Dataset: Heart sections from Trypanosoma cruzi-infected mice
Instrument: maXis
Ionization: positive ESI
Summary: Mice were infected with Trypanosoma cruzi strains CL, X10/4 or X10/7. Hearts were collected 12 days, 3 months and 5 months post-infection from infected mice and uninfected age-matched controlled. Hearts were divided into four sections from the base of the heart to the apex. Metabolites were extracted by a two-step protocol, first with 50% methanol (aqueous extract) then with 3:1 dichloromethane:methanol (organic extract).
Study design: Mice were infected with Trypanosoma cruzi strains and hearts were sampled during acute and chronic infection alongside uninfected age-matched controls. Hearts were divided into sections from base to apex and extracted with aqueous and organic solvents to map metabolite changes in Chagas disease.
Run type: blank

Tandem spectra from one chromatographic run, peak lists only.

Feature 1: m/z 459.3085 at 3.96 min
idx | m/z | Rel. Int.
1 | 85.0737 | 96
2 | 88.0364 | 84
3 | 131.0826 | 68
4 | 170.0836 | 76
5 | 199.0192 | 86
6 | 267.0593 | 66
7 | 288.8061 | 68
8 | 392.2201 | 74
9 | 457.3540 | 317
10 | 459.3051 | 1000

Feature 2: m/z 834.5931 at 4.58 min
idx | m/z | Rel. Int.
1 | 86.0963 | 238
2 | 124.9989 | 163
3 | 184.0731 | 1000
4 | 185.0754 | 67

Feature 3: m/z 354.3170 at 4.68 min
idx | m/z | Rel. Int.
1 | 77.0407 | 276
2 | 79.0211 | 1000
3 | 80.0210 | 323
4 | 95.0135 | 201
5 | 111.0590 | 151
6 | 115.8531 | 161
7 | 117.0736 | 287
8 | 124.9996 | 312
9 | 157.0717 | 179
10 | 354.3193 | 151

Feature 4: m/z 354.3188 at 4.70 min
idx | m/z | Rel. Int.
1 | 79.0214 | 1000
2 | 80.0208 | 165
3 | 91.0635 | 155
4 | 103.0361 | 121
5 | 112.0522 | 118
6 | 148.0912 | 151
7 | 199.0930 | 115
8 | 225.2381 | 172
9 | 228.1257 | 121
10 | 352.2174 | 118

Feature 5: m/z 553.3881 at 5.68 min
idx | m/z | Rel. Int.
1 | 111.0403 | 37
2 | 152.1211 | 48
3 | 184.0719 | 73
4 | 263.1967 | 193
5 | 264.2069 | 44
6 | 296.3293 | 37
7 | 313.1810 | 1000
8 | 314.1841 | 309
9 | 385.2296 | 41
10 | 553.3931 | 912

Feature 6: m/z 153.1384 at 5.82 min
idx | m/z | Rel. Int.
1 | 81.0707 | 76
2 | 153.1381 | 1000

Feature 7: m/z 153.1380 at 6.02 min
idx | m/z | Rel. Int.
1 | 112.0886 | 51
2 | 125.0808 | 102
3 | 135.0865 | 107
4 | 138.0790 | 112
5 | 153.1396 | 1000

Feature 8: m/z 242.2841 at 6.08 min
idx | m/z | Rel. Int.
1 | 85.1031 | 142
2 | 107.0728 | 116
3 | 113.0119 | 211
4 | 118.0651 | 120
5 | 120.0317 | 127
6 | 157.0776 | 84
7 | 171.0992 | 76
8 | 198.0905 | 95
9 | 212.1184 | 55
10 | 242.2866 | 1000

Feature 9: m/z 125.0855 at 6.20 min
idx | m/z | Rel. Int.
1 | 83.0599 | 414
2 | 84.0431 | 313
3 | 107.0674 | 112
4 | 125.0880 | 1000

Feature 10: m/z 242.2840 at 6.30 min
idx | m/z | Rel. Int.
1 | 97.0202 | 97
2 | 129.0472 | 519
3 | 133.0165 | 32
4 | 145.0467 | 155
5 | 145.0745 | 60
6 | 185.0823 | 77
7 | 198.1032 | 89
8 | 201.1225 | 63
9 | 242.2856 | 1000

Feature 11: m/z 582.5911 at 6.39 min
idx | m/z | Rel. Int.
1 | 86.0952 | 152
2 | 98.9832 | 56
3 | 124.9967 | 104
4 | 184.0724 | 660
5 | 281.2982 | 107
6 | 282.2788 | 1000
7 | 283.2819 | 151
8 | 284.2874 | 33
9 | 299.3101 | 138
10 | 310.3186 | 60

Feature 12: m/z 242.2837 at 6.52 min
idx | m/z | Rel. Int.
1 | 85.0752 | 598
2 | 85.0998 | 935
3 | 121.0992 | 325
4 | 123.1148 | 402
5 | 129.0479 | 1000
6 | 142.0385 | 312
7 | 159.0876 | 481
8 | 164.0951 | 675
9 | 202.2231 | 312
10 | 229.0775 | 286

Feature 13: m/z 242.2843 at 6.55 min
idx | m/z | Rel. Int.
1 | 85.0998 | 126
2 | 86.1025 | 117
3 | 93.0704 | 117
4 | 100.0798 | 117
5 | 113.0157 | 370
6 | 145.0399 | 126
7 | 168.0680 | 96
8 | 201.0800 | 120
9 | 224.2368 | 126
10 | 242.2882 | 1000

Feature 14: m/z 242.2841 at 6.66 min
idx | m/z | Rel. Int.
1 | 107.0578 | 131
2 | 111.0465 | 124
3 | 113.0171 | 277
4 | 129.0472 | 80
5 | 163.0976 | 84
6 | 183.0893 | 128
7 | 225.1420 | 95
8 | 242.2869 | 1000

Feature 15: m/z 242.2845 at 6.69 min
idx | m/z | Rel. Int.
1 | 91.0571 | 58
2 | 111.0356 | 73
3 | 123.0800 | 105
4 | 129.0489 | 70
5 | 150.1042 | 105
6 | 187.0868 | 93
7 | 201.0888 | 85
8 | 227.1106 | 160
9 | 242.2847 | 1000

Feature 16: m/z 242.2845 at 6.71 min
idx | m/z | Rel. Int.
1 | 104.0476 | 69
2 | 129.0431 | 99
3 | 131.0287 | 77
4 | 170.0802 | 77
5 | 201.1008 | 127
6 | 223.1677 | 66
7 | 242.2857 | 1000

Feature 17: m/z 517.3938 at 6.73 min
idx | m/z | Rel. Int.
1 | 196.9760 | 248
2 | 197.0134 | 861
3 | 198.9909 | 398
4 | 213.0079 | 889
5 | 214.9840 | 723
6 | 229.0029 | 1000
7 | 231.0121 | 273
8 | 232.9965 | 495
9 | 247.0084 | 339
10 | 517.3923 | 363

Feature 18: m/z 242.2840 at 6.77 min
idx | m/z | Rel. Int.
1 | 98.1101 | 98
2 | 111.0368 | 81
3 | 112.0617 | 95
4 | 129.0500 | 103
5 | 145.0386 | 89
6 | 146.0827 | 81
7 | 171.0558 | 108
8 | 213.1090 | 103
9 | 223.1611 | 87
10 | 242.2847 | 1000

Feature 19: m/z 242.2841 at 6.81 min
idx | m/z | Rel. Int.
1 | 86.1030 | 163
2 | 105.0426 | 142
3 | 113.0155 | 360
4 | 123.0797 | 134
5 | 130.0524 | 222
6 | 132.9846 | 130
7 | 145.0471 | 230
8 | 172.1082 | 138
9 | 201.1151 | 193
10 | 242.2848 | 1000

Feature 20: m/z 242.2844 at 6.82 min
idx | m/z | Rel. Int.
1 | 83.0862 | 101
2 | 85.0665 | 93
3 | 85.0963 | 85
4 | 120.0804 | 68
5 | 133.0201 | 110
6 | 133.0747 | 77
7 | 153.0858 | 110
8 | 162.1164 | 115
9 | 197.1048 | 101
10 | 242.2854 | 1000

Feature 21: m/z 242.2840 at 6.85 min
idx | m/z | Rel. Int.
1 | 95.0117 | 120
2 | 113.0172 | 101
3 | 117.0530 | 124
4 | 129.0450 | 236
5 | 145.0421 | 135
6 | 147.0382 | 97
7 | 147.0650 | 135
8 | 170.0733 | 112
9 | 198.1056 | 101
10 | 242.2853 | 1000

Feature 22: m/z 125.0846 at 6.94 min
idx | m/z | Rel. Int.
1 | 81.0538 | 148
2 | 83.0594 | 1000
3 | 84.0450 | 201
4 | 84.0643 | 338
5 | 107.0631 | 188
6 | 108.0552 | 54
7 | 123.0705 | 66
8 | 125.0856 | 813

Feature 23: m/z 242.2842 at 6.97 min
idx | m/z | Rel. Int.
1 | 80.0441 | 99
2 | 91.0541 | 91
3 | 111.0350 | 81
4 | 118.0642 | 73
5 | 129.0467 | 156
6 | 135.0758 | 102
7 | 157.1210 | 78
8 | 158.1331 | 96
9 | 223.1595 | 81
10 | 242.2859 | 1000

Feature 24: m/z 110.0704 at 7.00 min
idx | m/z | Rel. Int.
1 | 93.0426 | 74
2 | 97.0073 | 210
3 | 103.9461 | 99
4 | 106.0145 | 272
5 | 110.0702 | 1000

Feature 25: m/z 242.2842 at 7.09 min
idx | m/z | Rel. Int.
1 | 107.9420 | 60
2 | 111.0429 | 106
3 | 129.0470 | 193
4 | 144.0599 | 75
5 | 145.0420 | 122
6 | 173.0993 | 27
7 | 174.0870 | 75
8 | 199.0898 | 75
9 | 223.1362 | 55
10 | 242.2850 | 1000

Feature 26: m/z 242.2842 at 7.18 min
idx | m/z | Rel. Int.
1 | 79.0548 | 113
2 | 114.0185 | 94
3 | 116.8442 | 118
4 | 129.0470 | 271
5 | 134.0668 | 94
6 | 156.1386 | 108
7 | 174.0743 | 94
8 | 187.1079 | 108
9 | 226.1365 | 105
10 | 242.2855 | 1000

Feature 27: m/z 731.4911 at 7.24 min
idx | m/z | Rel. Int.
1 | 87.0452 | 173
2 | 95.0817 | 157
3 | 124.9965 | 225
4 | 184.0707 | 1000
5 | 327.0777 | 157
6 | 337.2691 | 138
7 | 439.2207 | 136
8 | 495.2640 | 136
9 | 686.4454 | 136
10 | 687.4387 | 166

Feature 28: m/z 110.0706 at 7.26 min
idx | m/z | Rel. Int.
1 | 82.0650 | 134
2 | 92.0508 | 198
3 | 97.0100 | 283
4 | 97.0871 | 64
5 | 110.0712 | 1000

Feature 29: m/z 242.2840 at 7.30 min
idx | m/z | Rel. Int.
1 | 95.0162 | 169
2 | 97.0625 | 75
3 | 107.0474 | 68
4 | 113.0151 | 286
5 | 129.0181 | 62
6 | 129.0485 | 147
7 | 131.0432 | 62
8 | 145.0448 | 160
9 | 223.1633 | 64
10 | 242.2810 | 1000

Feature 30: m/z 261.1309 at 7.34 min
idx | m/z | Rel. Int.
1 | 107.0609 | 113
2 | 187.1526 | 96
3 | 219.0742 | 92
4 | 220.1057 | 89
5 | 258.2853 | 48
6 | 261.1320 | 1000

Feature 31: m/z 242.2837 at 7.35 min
idx | m/z | Rel. Int.
1 | 77.0046 | 125
2 | 81.0461 | 104
3 | 84.0431 | 101
4 | 130.0452 | 83
5 | 198.2227 | 80
6 | 200.0820 | 110
7 | 202.0766 | 101
8 | 223.1300 | 110
9 | 223.1708 | 116
10 | 242.2848 | 1000

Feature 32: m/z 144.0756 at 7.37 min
idx | m/z | Rel. Int.
1 | 84.0448 | 75
2 | 85.0381 | 260
3 | 85.0641 | 70
4 | 90.9375 | 110
5 | 101.0717 | 63
6 | 121.9655 | 1000
7 | 126.0701 | 68
8 | 131.9559 | 96

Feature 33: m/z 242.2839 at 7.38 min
idx | m/z | Rel. Int.
1 | 77.0016 | 50
2 | 95.0584 | 54
3 | 113.0168 | 90
4 | 129.0489 | 52
5 | 151.0537 | 69
6 | 153.0896 | 40
7 | 200.1289 | 130
8 | 212.0384 | 54
9 | 223.1506 | 54
10 | 242.2848 | 1000

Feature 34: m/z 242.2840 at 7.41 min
idx | m/z | Rel. Int.
1 | 83.0493 | 63
2 | 113.0170 | 122
3 | 139.0501 | 59
4 | 143.0612 | 72
5 | 145.0354 | 65
6 | 147.0360 | 61
7 | 150.0644 | 78
8 | 202.0899 | 63
9 | 223.1626 | 93
10 | 242.2851 | 1000

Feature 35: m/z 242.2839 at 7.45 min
idx | m/z | Rel. Int.
1 | 77.0038 | 63
2 | 113.0158 | 164
3 | 114.0169 | 72
4 | 145.0429 | 50
5 | 147.0787 | 100
6 | 160.0795 | 48
7 | 170.0539 | 72
8 | 170.0988 | 87
9 | 225.0910 | 68
10 | 242.2849 | 1000

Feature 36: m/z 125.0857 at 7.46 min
idx | m/z | Rel. Int.
1 | 80.0500 | 154
2 | 81.0516 | 187
3 | 83.0597 | 1000
4 | 84.0530 | 240
5 | 85.0312 | 107
6 | 96.0416 | 78
7 | 96.0773 | 107
8 | 107.0617 | 187
9 | 108.0506 | 60
10 | 125.0821 | 674

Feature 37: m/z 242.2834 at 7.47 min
idx | m/z | Rel. Int.
1 | 105.0675 | 97
2 | 113.0259 | 131
3 | 126.0023 | 101
4 | 129.0499 | 191
5 | 134.0685 | 70
6 | 145.0411 | 124
7 | 169.1001 | 124
8 | 187.0727 | 107
9 | 201.1128 | 84
10 | 242.2814 | 1000

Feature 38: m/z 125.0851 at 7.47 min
idx | m/z | Rel. Int.
1 | 80.0472 | 54
2 | 82.0531 | 84
3 | 83.0600 | 1000
4 | 84.0563 | 168
5 | 86.9889 | 64
6 | 97.0735 | 48
7 | 100.9477 | 70
8 | 107.0583 | 94
9 | 108.0649 | 50
10 | 125.0868 | 580

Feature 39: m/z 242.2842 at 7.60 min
idx | m/z | Rel. Int.
1 | 115.0546 | 66
2 | 121.0999 | 68
3 | 129.0497 | 117
4 | 131.0246 | 79
5 | 142.0686 | 92
6 | 146.0387 | 68
7 | 157.0846 | 66
8 | 165.0822 | 73
9 | 201.1112 | 62
10 | 242.2850 | 1000

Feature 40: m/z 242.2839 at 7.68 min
idx | m/z | Rel. Int.
1 | 85.1001 | 88
2 | 113.0206 | 119
3 | 114.0154 | 71
4 | 114.0591 | 51
5 | 129.0453 | 48
6 | 178.0643 | 48
7 | 185.1246 | 61
8 | 199.1375 | 50
9 | 225.1409 | 45
10 | 242.2847 | 1000

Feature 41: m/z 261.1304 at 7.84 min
idx | m/z | Rel. Int.
1 | 81.0701 | 156
2 | 101.1147 | 124
3 | 124.0855 | 156
4 | 141.0652 | 133
5 | 169.0583 | 107
6 | 189.1554 | 164
7 | 206.1137 | 89
8 | 210.8828 | 133
9 | 261.1299 | 1000

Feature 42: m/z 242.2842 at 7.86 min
idx | m/z | Rel. Int.
1 | 85.1021 | 47
2 | 120.0582 | 64
3 | 129.0516 | 124
4 | 145.0732 | 48
5 | 160.0893 | 55
6 | 198.0926 | 58
7 | 199.0898 | 70
8 | 213.1194 | 62
9 | 239.0206 | 58
10 | 242.2853 | 1000

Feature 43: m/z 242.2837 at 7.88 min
idx | m/z | Rel. Int.
1 | 118.0299 | 57
2 | 129.0492 | 149
3 | 145.0419 | 102
4 | 199.1100 | 73
5 | 199.2308 | 86
6 | 207.1340 | 61
7 | 209.1302 | 65
8 | 213.0986 | 63
9 | 225.1458 | 73
10 | 242.2853 | 1000

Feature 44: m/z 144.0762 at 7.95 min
idx | m/z | Rel. Int.
1 | 84.0441 | 73
2 | 85.0375 | 134
3 | 117.9801 | 99
4 | 121.9656 | 1000
5 | 131.9639 | 128

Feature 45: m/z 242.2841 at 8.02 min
idx | m/z | Rel. Int.
1 | 81.0684 | 86
2 | 92.9490 | 81
3 | 95.0148 | 94
4 | 99.0177 | 68
5 | 111.0346 | 102
6 | 113.0164 | 212
7 | 129.0388 | 70
8 | 130.1213 | 76
9 | 153.0457 | 104
10 | 242.2812 | 1000

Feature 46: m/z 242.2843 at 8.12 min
idx | m/z | Rel. Int.
1 | 95.0141 | 289
2 | 99.1155 | 121
3 | 131.0749 | 154
4 | 161.0818 | 150
5 | 162.0608 | 135
6 | 191.0304 | 125
7 | 197.1207 | 132
8 | 201.1223 | 114
9 | 211.1016 | 139
10 | 242.2852 | 1000

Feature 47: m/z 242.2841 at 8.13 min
idx | m/z | Rel. Int.
1 | 98.0215 | 120
2 | 112.0330 | 105
3 | 113.0372 | 154
4 | 127.0289 | 154
5 | 165.0660 | 117
6 | 186.0949 | 123
7 | 200.1205 | 105
8 | 201.1288 | 108
9 | 214.1093 | 108
10 | 242.2847 | 1000

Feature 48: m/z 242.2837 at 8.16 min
idx | m/z | Rel. Int.
1 | 95.0149 | 63
2 | 111.0369 | 63
3 | 127.0318 | 128
4 | 129.0470 | 150
5 | 130.0495 | 61
6 | 135.0473 | 91
7 | 156.1355 | 93
8 | 209.0931 | 54
9 | 226.1449 | 65
10 | 242.2858 | 1000

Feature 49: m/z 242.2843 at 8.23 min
idx | m/z | Rel. Int.
1 | 113.0173 | 86
2 | 129.0270 | 73
3 | 129.0479 | 186
4 | 149.0975 | 71
5 | 157.0721 | 68
6 | 161.0770 | 68
7 | 162.1071 | 99
8 | 216.1119 | 82
9 | 225.1455 | 78
10 | 242.2862 | 1000

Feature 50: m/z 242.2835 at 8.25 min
idx | m/z | Rel. Int.
1 | 85.1003 | 249
2 | 119.0875 | 97
3 | 131.0246 | 102
4 | 144.0550 | 97
5 | 168.0584 | 100
6 | 174.0689 | 116
7 | 187.0906 | 122
8 | 199.0947 | 133
9 | 226.0782 | 91
10 | 242.2814 | 1000

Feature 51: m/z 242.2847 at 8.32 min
idx | m/z | Rel. Int.
1 | 84.0391 | 58
2 | 86.1044 | 64
3 | 129.0449 | 103
4 | 145.0421 | 56
5 | 154.0371 | 56
6 | 154.1262 | 98
7 | 155.0632 | 69
8 | 157.0725 | 58
9 | 222.8811 | 58
10 | 242.2864 | 1000

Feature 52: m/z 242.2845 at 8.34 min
idx | m/z | Rel. Int.
1 | 96.9817 | 121
2 | 111.0341 | 88
3 | 113.0108 | 67
4 | 123.0800 | 62
5 | 129.0481 | 250
6 | 167.0616 | 60
7 | 175.1173 | 83
8 | 208.0776 | 73
9 | 238.8945 | 65
10 | 242.2857 | 1000

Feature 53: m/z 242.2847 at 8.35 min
idx | m/z | Rel. Int.
1 | 83.0837 | 84
2 | 97.0625 | 105
3 | 109.0370 | 82
4 | 129.0456 | 174
5 | 130.0655 | 89
6 | 143.0585 | 100
7 | 167.0645 | 82
8 | 185.1178 | 82
9 | 226.0982 | 95
10 | 242.2847 | 1000

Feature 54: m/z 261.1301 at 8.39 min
idx | m/z | Rel. Int.
1 | 95.0856 | 125
2 | 96.0739 | 167
3 | 109.0991 | 121
4 | 133.0978 | 121
5 | 136.0878 | 125
6 | 159.1160 | 156
7 | 175.1205 | 136
8 | 189.1259 | 128
9 | 259.1436 | 144
10 | 261.1316 | 1000

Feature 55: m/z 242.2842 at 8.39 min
idx | m/z | Rel. Int.
1 | 85.1040 | 130
2 | 122.0915 | 58
3 | 129.0467 | 167
4 | 130.0445 | 56
5 | 133.0713 | 77
6 | 149.1046 | 75
7 | 156.0755 | 79
8 | 192.1732 | 69
9 | 205.1173 | 48
10 | 242.2853 | 1000

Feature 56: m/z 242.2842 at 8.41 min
idx | m/z | Rel. Int.
1 | 115.0503 | 71
2 | 129.0425 | 112
3 | 163.1489 | 55
4 | 169.2164 | 52
5 | 170.2009 | 57
6 | 208.1300 | 75
7 | 223.1646 | 84
8 | 240.1250 | 77
9 | 242.2854 | 1000

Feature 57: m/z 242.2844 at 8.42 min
idx | m/z | Rel. Int.
1 | 83.0847 | 69
2 | 113.0121 | 100
3 | 124.0974 | 52
4 | 129.0486 | 231
5 | 133.0496 | 52
6 | 196.0891 | 56
7 | 207.1779 | 61
8 | 223.1623 | 59
9 | 226.1006 | 82
10 | 242.2853 | 1000

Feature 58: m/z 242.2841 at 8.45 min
idx | m/z | Rel. Int.
1 | 113.0183 | 290
2 | 129.0452 | 156
3 | 132.0242 | 94
4 | 157.0959 | 105
5 | 176.0798 | 116
6 | 184.0835 | 81
7 | 224.1591 | 99
8 | 226.1420 | 89
9 | 239.9086 | 99
10 | 242.2847 | 1000

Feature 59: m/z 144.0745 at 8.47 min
idx | m/z | Rel. Int.
1 | 84.0415 | 165
2 | 85.0390 | 95
3 | 98.9499 | 80
4 | 103.9583 | 95
5 | 108.9435 | 64
6 | 121.9651 | 1000
7 | 122.9611 | 90
8 | 123.9636 | 57
9 | 131.9576 | 54

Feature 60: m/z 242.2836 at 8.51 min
idx | m/z | Rel. Int.
1 | 111.0322 | 77
2 | 112.0375 | 68
3 | 113.0156 | 110
4 | 124.0863 | 87
5 | 129.0463 | 392
6 | 179.0453 | 54
7 | 183.0755 | 56
8 | 189.0912 | 60
9 | 223.1630 | 83
10 | 242.2846 | 1000
